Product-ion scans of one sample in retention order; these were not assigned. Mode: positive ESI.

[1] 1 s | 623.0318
623.0327|100
540.0063|88
477.9893|43
558.0154|31
475.9944|24
393.9673|22
455.9827|22
413.9760|14
415.9735|13
331.9547|11
541.0095|9
457.9833|9
351.9601|9
373.9602|7
289.9406|7
290.9287|6
478.9850|6
291.9357|5
287.9457|5
352.9464|5
559.0148|5
353.9541|5
333.9496|4
269.9349|4
247.9331|4
395.9626|4
329.9584|4
414.9620|3

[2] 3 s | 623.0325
623.0319|100
540.0056|93
477.9884|38
558.0164|35
475.9935|19
455.9869|18
393.9664|17
413.9745|15
415.9721|15
331.9514|12
541.0087|10
289.9458|7
351.9571|7
478.9861|6
457.9860|5
311.9465|5
291.9387|5
287.9474|4
353.9595|4
333.9485|4
395.9658|4
269.9355|4
559.0219|4
373.9561|3
329.9570|3
125.9896|3
352.9427|3
290.9272|3
476.9950|3

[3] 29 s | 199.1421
100.0715|100
139.0114|19
100.0216|12
101.0758|8
136.0678|7
155.1105|6
126.0369|5

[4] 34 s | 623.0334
540.0054|100
623.0319|93
477.9886|41
558.0159|32
475.9922|23
393.9700|22
455.9880|19
415.9698|18
413.9744|17
331.9547|12
541.0066|12
351.9599|7
289.9418|7
353.9544|7
395.9683|6
290.9250|6
539.8940|6
457.9819|6
349.9677|6
373.9661|6
269.9364|5
125.9903|5
287.9464|5
478.9918|5
309.9518|4
415.9224|4
391.9737|4
329.9579|4
414.9595|4
248.9799|4
602.0256|4
416.9635|4
204.9715|4
559.0114|3
291.9444|3
333.9451|3

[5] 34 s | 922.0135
922.0175|100
677.9865|6

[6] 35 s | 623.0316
540.0060|100
623.0327|92
477.9901|41
558.0177|35
455.9857|23
475.9932|23
393.9680|22
413.9759|18
415.9701|17
541.0065|12
331.9514|11
351.9595|10
289.9409|7
478.9849|6
457.9785|6
395.9643|6
353.9558|6
373.9688|5
559.0159|5
291.9366|5
329.9577|5
311.9449|4
411.9798|4
352.9438|4
290.9248|4
269.9325|4
333.9559|4
332.9310|4
204.9735|4
274.9296|4
287.9429|4
292.9179|4
125.9873|4
349.9620|4
416.9554|3

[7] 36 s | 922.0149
922.0167|100
220.0527|5
339.9366|5
740.2932|5
136.0592|5
149.0338|4
294.0526|4

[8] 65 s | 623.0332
540.0069|100
623.0303|88
477.9904|35
558.0200|34
475.9899|22
455.9849|21
393.9683|21
415.9707|17
413.9734|14
331.9536|14
541.0071|13
351.9629|9
289.9439|9
457.9856|7
287.9464|7
353.9573|6
290.9271|5
329.9564|5
395.9676|5
291.9380|5
476.9985|5
125.9895|4
478.9776|4
333.9538|4
269.9368|4
373.9579|4
559.0157|4
309.9488|3
352.9427|3

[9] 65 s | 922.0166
922.0134|100
789.9935|4
619.9966|3

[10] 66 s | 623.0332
540.0063|100
623.0311|85
477.9889|34
558.0198|30
393.9728|22
455.9851|22
475.9917|21
413.9766|17
415.9740|14
541.0112|13
331.9521|11
351.9607|8
457.9823|7
289.9419|7
291.9363|6
287.9493|5
395.9698|5
269.9365|5
353.9549|5
478.9873|5
373.9620|5
125.9865|5
416.9565|4
559.0173|4
329.9553|4
290.9210|4
333.9450|4
476.9969|4
352.9435|4
247.9336|4
274.9333|3
292.9294|3
311.9450|3
349.9588|3
204.9730|3
391.9695|3

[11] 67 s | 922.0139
922.0150|100
644.0024|3
377.2140|3

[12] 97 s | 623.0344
623.0344|100
540.0034|100
477.9906|42
558.0175|36
393.9719|24
455.9879|22
475.9919|21
413.9772|17
541.0083|15
415.9704|14
331.9493|12
351.9616|10
457.9818|8
291.9380|8
353.9510|8
287.9495|7
289.9431|7
478.9783|6
290.9260|6
395.9646|5
373.9647|5
311.9466|5
333.9494|5
559.0052|5
204.9726|4
245.9382|4
416.9483|4
292.9264|4
455.9304|4
247.9346|4
602.0253|4
352.9437|4
349.9649|3
391.9676|3
411.9742|3
269.9311|3

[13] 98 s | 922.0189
922.0114|100
789.9522|4
304.1159|3

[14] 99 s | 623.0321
540.0054|100
623.0327|87
477.9897|38
558.0146|31
393.9706|24
475.9910|24
455.9861|22
413.9757|16
415.9710|15
331.9499|14
351.9580|11
541.0091|10
289.9409|7
478.9844|7
457.9836|6
353.9560|6
373.9660|6
291.9382|6
395.9679|6
329.9562|5
269.9365|5
204.9726|5
333.9504|5
287.9474|5
245.9403|4
309.9525|4
559.0201|4
125.9909|4
290.9246|4
352.9456|4
274.9352|3
311.9512|3
476.9973|3
416.9525|3
248.9704|3

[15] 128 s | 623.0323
540.0056|100
623.0314|80
477.9886|43
558.0153|31
393.9689|29
475.9915|22
455.9873|17
331.9518|16
415.9723|14
413.9748|14
541.0031|13
351.9587|10
457.9846|10
289.9449|7
353.9485|5
478.9829|5
291.9360|5
333.9482|5
287.9462|5
290.9299|5
373.9643|4
391.9751|4
352.9466|4
493.9937|4
204.9732|4
269.9391|4
395.9651|4
329.9525|4
416.9554|4
311.9447|4
125.9892|3
245.9339|3
414.9574|3

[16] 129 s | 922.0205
922.0162|100
677.9753|6
789.9821|5

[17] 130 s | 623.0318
540.0073|100
623.0339|94
477.9896|46
558.0195|32
475.9949|27
393.9687|26
455.9834|19
413.9746|15
331.9522|14
541.0030|14
415.9723|12
351.9581|10
289.9445|10
457.9833|7
290.9262|6
559.0248|6
395.9640|5
309.9496|5
287.9443|5
391.9682|5
353.9536|5
411.9807|5
373.9576|4
478.9962|4
416.9571|4
349.9643|4
329.9535|4
352.9395|4
291.9344|4
476.9861|4
267.9391|4
245.9348|4
311.9439|4
539.8637|4

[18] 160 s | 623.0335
540.0060|100
623.0310|99
477.9894|40
558.0154|36
393.9728|26
475.9951|25
455.9841|20
413.9756|15
415.9694|15
541.0074|14
331.9556|13
351.9572|9
289.9419|9
478.9881|8
287.9461|6
457.9775|6
353.9580|5
349.9677|5
329.9601|5
395.9666|5
309.9531|5
559.0179|5
291.9371|5
125.9906|5
290.9270|4
373.9690|4
333.9486|4
311.9512|4
292.9199|4
416.9615|4

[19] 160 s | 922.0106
922.0135|100
301.0722|97
302.0752|13
303.0661|7
303.0374|6
790.0029|6
302.0215|5
300.9988|4
300.0724|4
412.0526|4
218.0685|4
622.0095|3
700.0228|3
557.9603|3
413.2289|3

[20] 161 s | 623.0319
540.0059|100
623.0305|82
477.9869|43
558.0153|33
393.9706|26
475.9915|21
455.9840|20
413.9710|16
331.9544|16
415.9723|15
541.0076|14
351.9574|10
457.9842|8
289.9409|7
291.9362|7
353.9528|6
329.9579|6
333.9468|5
395.9669|5
478.9826|5
373.9662|5
287.9439|4
204.9714|4
245.9312|4
292.9189|4
559.0068|4
290.9278|4
349.9593|4
309.9516|4
416.9503|4
125.9906|4
311.9476|4
494.0056|3
269.9365|3
248.9760|3
267.9385|3

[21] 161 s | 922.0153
922.0172|100
301.0656|35
302.0757|10
789.9686|4
301.1246|4
712.9614|3
284.1371|3
677.9716|3

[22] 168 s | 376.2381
358.2256|100
243.0797|53
142.0641|37
310.1649|31
210.1425|31
374.1828|26
119.0751|24
165.0792|24
114.0405|23
299.0419|22
374.2165|21
228.1319|21
257.1009|21
217.0977|21
234.0961|21
359.2357|20
218.0615|20
187.1187|20
144.9942|19
373.1349|19

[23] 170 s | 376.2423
376.2403|100
210.1490|24
358.2252|22
184.1338|17
182.1511|11
284.1885|10
212.1096|9
110.0707|9
206.1559|8
166.1271|8
340.2128|7
231.1467|7
248.1760|7
258.1777|6
136.1105|6
211.1529|6
129.0562|5
224.0582|5
313.1648|5
315.1729|5

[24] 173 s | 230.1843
230.1842|100
212.1764|46
156.1379|39
130.1202|27
194.1655|19
128.1406|15
170.1544|14
112.1080|11
169.1303|9
131.1257|8
139.1120|7
138.1256|7
157.1370|6
95.0803|5
155.1197|5
168.1443|4
195.1579|4
170.1283|4
129.1453|4
186.1629|4
213.1746|3
128.0765|3
140.1089|3
167.1484|3
155.0842|3
139.0917|3
130.0881|3
102.0586|3
212.1204|3
214.1442|3
128.1031|2
196.1412|2
112.0823|2
110.0719|2
99.0666|2
184.1733|2

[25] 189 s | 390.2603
149.0202|100
390.2579|55
358.2317|45
223.1437|21
248.1739|17
125.0948|15
358.1946|15
192.1423|12
239.1087|11
150.0203|11
340.2239|11
97.0992|10
144.0774|9
359.2291|9
282.1820|8
103.0484|8
358.1524|7
255.0546|7
111.0211|7
112.0269|7
184.1277|7
108.0876|7
345.1827|7
140.0524|6
140.0357|6
241.0223|6
276.1744|6
172.1338|6
105.0728|5
127.0080|5
169.0991|5
247.9381|5
233.1041|5
283.0823|5
297.1618|5
226.0844|5

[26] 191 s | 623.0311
540.0059|100
623.0316|95
477.9882|37
558.0140|36
393.9664|28
455.9882|24
475.9906|22
413.9762|20
415.9726|16
331.9517|16
541.0095|12
351.9584|8
289.9425|8
373.9603|7
478.9861|7
457.9789|6
333.9465|5
353.9534|5
269.9324|4
287.9490|4
559.0209|4
290.9234|4
395.9639|4
414.9674|4
416.9576|4
354.9397|4
539.8765|4
309.9511|4
125.9868|3
267.9347|3
274.9286|3
245.9386|3
291.9338|3
352.9440|3

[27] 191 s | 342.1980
250.1542|100
222.1607|23
251.1536|15
208.1252|12
340.1707|10
327.0846|7
152.1370|7
140.0464|7
233.1307|7
279.1731|7
222.1388|6
331.2133|5
152.0754|4
223.1449|4
286.1738|4
133.0591|4
139.0719|4
127.0469|4
138.1209|4
138.0716|4
264.1739|4
294.1870|4
324.1774|4
149.1356|4
266.1858|4
239.1430|4
158.0538|4
255.0909|4
250.0639|3
282.1116|3

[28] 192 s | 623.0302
540.0057|100
623.0327|91
477.9878|42
558.0189|35
475.9907|25
393.9702|23
455.9879|22
413.9772|17
415.9736|16
331.9515|12
541.0064|11
289.9421|8
351.9584|8
457.9804|7
287.9449|7
478.9861|6
353.9554|5
291.9372|5
269.9325|5
311.9507|5
559.0237|5
373.9614|5
290.9312|5
248.9821|5
395.9638|4
411.9791|4
329.9589|4
292.9151|4
333.9461|4
391.9809|4
352.9481|4
245.9374|3
274.9283|3
125.9904|3

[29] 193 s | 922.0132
922.0159|100
536.4377|5
219.0662|5

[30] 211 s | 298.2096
298.2119|100
193.1193|38
157.0925|13
131.0834|11
147.1105|11
225.1403|10
224.1553|10
253.1535|10
155.0460|10
238.1510|9
181.1230|9
223.1482|9
175.1141|9
192.1145|8
225.1129|8
235.1838|7
212.1597|7
174.1267|7
136.0872|7
100.0228|7
123.0382|6
142.0602|6
156.0615|6
213.0978|6
110.0503|6
135.0930|6
251.1293|6
106.9309|6
254.1668|6
150.1008|6
210.1463|6
110.0721|6
96.0199|5
296.1854|5

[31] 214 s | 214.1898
214.1881|100
114.1234|92
196.1795|16
170.1628|11
115.1273|7
114.0902|6
197.1793|5
158.1573|5
153.1385|4
159.1556|3

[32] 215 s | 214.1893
214.1903|100
114.1248|82
196.1784|51
153.1372|39
170.1630|7
97.0986|6
197.1775|6
158.1541|6
115.1306|5
182.1622|5
139.1177|3
141.1478|3
122.0887|3
140.1402|3

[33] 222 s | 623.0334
540.0076|100
623.0308|88
477.9893|37
558.0170|34
393.9685|28
475.9947|25
455.9851|22
415.9696|15
413.9757|14
541.0126|14
331.9529|13
351.9595|12
289.9431|7
457.9818|7
373.9609|6
353.9514|6
269.9358|6
395.9684|5
245.9351|4
349.9633|4
478.9782|4
287.9465|4
125.9886|4
204.9735|4
559.0203|4
291.9294|4
333.9487|4
494.0002|3
332.9360|3
352.9399|3
267.9413|3
274.9315|3
433.9882|3

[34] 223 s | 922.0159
922.0082|100
789.9476|8
777.3710|5
795.9605|5
422.0137|4
382.1014|4
703.4280|4
647.2002|4
822.3115|4
699.1213|4

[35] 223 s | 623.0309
540.0029|100
623.0327|96
477.9898|41
558.0155|39
393.9695|27
475.9925|23
455.9875|21
415.9727|16
331.9511|15
413.9741|15
541.0084|10
351.9583|9
457.9799|7
333.9496|6
289.9439|6
125.9899|6
291.9409|6
287.9457|5
329.9615|5
395.9562|5
352.9396|5
373.9632|5
478.9811|5
269.9347|5
353.9491|5
559.0258|5
290.9219|4
354.9370|4
309.9527|4
391.9707|4
311.9458|4
411.9811|4
416.9568|4
204.9698|4
247.9300|4
274.9320|3

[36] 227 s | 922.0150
922.0154|100
677.9246|5
310.0436|4

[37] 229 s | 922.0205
922.0091|100
677.9159|5
170.0841|5
200.1310|5
750.0134|4
628.1539|4
784.3664|4
156.0520|4
536.2169|4

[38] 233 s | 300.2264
300.2256|100
200.1622|78
168.1362|35
282.2148|22
201.1670|11
198.1477|8
239.1713|6
169.1388|6
283.2220|4
256.2056|4
240.1758|3

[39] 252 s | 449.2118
247.0904|100
137.0446|15
248.0921|11
265.0967|10
130.0511|5
397.1726|4
110.0477|4
223.0965|4
225.1566|4
185.1006|4
223.1562|4
187.1542|3
95.0460|3
175.1402|3
297.1769|3

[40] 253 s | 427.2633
427.2640|100
225.1087|38
226.1066|10
110.0545|7
326.2116|6
186.1384|6
121.0455|6
329.2465|5
424.2628|5
197.1320|5
226.0318|5
124.0836|5
129.0704|5
294.2169|5
147.0759|5
139.1019|4
238.1846|4
276.1452|4
242.0839|4
186.0978|4
240.1798|4
115.0538|4
328.2776|4
236.1084|4
412.4977|4
168.0966|4
101.0551|4
225.1675|4
100.0735|4

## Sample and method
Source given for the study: animalia
Mass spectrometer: maXis
Preparation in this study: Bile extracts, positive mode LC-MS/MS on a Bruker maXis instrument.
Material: bile
Method: positive mode LC-MS/MS, maXis
Data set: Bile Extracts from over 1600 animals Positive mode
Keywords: Bile Acids, Animals, Bile Salts
